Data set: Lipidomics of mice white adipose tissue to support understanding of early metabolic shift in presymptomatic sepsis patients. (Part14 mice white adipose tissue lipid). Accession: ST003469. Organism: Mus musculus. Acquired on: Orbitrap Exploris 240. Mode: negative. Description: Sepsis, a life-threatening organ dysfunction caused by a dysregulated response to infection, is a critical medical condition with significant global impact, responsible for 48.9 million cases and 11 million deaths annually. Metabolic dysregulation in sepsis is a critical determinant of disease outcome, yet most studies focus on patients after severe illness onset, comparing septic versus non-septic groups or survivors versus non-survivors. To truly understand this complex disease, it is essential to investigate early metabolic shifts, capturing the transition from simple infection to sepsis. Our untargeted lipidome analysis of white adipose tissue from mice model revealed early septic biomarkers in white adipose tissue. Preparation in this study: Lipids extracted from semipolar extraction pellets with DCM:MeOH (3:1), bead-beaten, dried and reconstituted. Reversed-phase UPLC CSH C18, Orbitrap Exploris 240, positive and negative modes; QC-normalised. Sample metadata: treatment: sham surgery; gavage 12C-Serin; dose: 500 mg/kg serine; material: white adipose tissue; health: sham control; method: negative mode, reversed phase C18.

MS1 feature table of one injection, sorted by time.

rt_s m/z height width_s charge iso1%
837 1293.204 7.4e5 5 - -
837 1386.167 6.6e5 8 - -
837 206.997 6.3e5 3 - -
837 1073.163 5.8e5 7 - -
837 954.123 4.9e5 5 - -
837 440.889 4.7e5 7 - -
838 1102.258 3.1e6 4 1 86
838 1101.262 2.6e6 4 - -
838 1330.168 2.1e6 8 1 71
838 935.112 1.6e6 5 1 82
838 1346.224 8.9e5 6 - -
839 1328.177 2.5e6 10 - -
839 1326.190 2.1e6 13 - -
839 1012.200 2.1e6 12 - -
839 1208.170 1.4e6 6 1 43
839 1348.225 1.2e6 6 - -
839 1336.197 9.4e5 12 - -
839 1271.225 6.1e5 19 - -
839 845.675 1.9e6 5 1 60
839 671.099 1.6e6 4 1 59
839 1325.195 1.5e6 12 - -
839 1205.067 8.8e5 8 1 86
839 1149.094 8.3e5 3 1 54
839 1015.199 7.7e5 11 1 57
839 1278.300 7.6e5 9 - -
839 1232.202 7.2e5 6 - -
839 1387.163 6.1e5 7 - -
839 1354.304 5.1e5 2 - -
840 1183.267 6.9e5 3 1 98
840 311.169 5.2e5 416 - -
840 1341.191 4.8e5 3 - -
840 1299.112 3.5e5 3 - -
841 1180.176 2.3e6 15 1 58
841 1253.209 9.9e5 8 - -
841 1194.161 8.3e5 3 1 75
841 1323.107 7.3e5 5 1 113
841 1056.049 4.2e5 5 - -
841 1164.224 5.1e5 3 - -
841 1202.189 4.2e5 5 - -
841 1305.210 4.1e5 4 - -
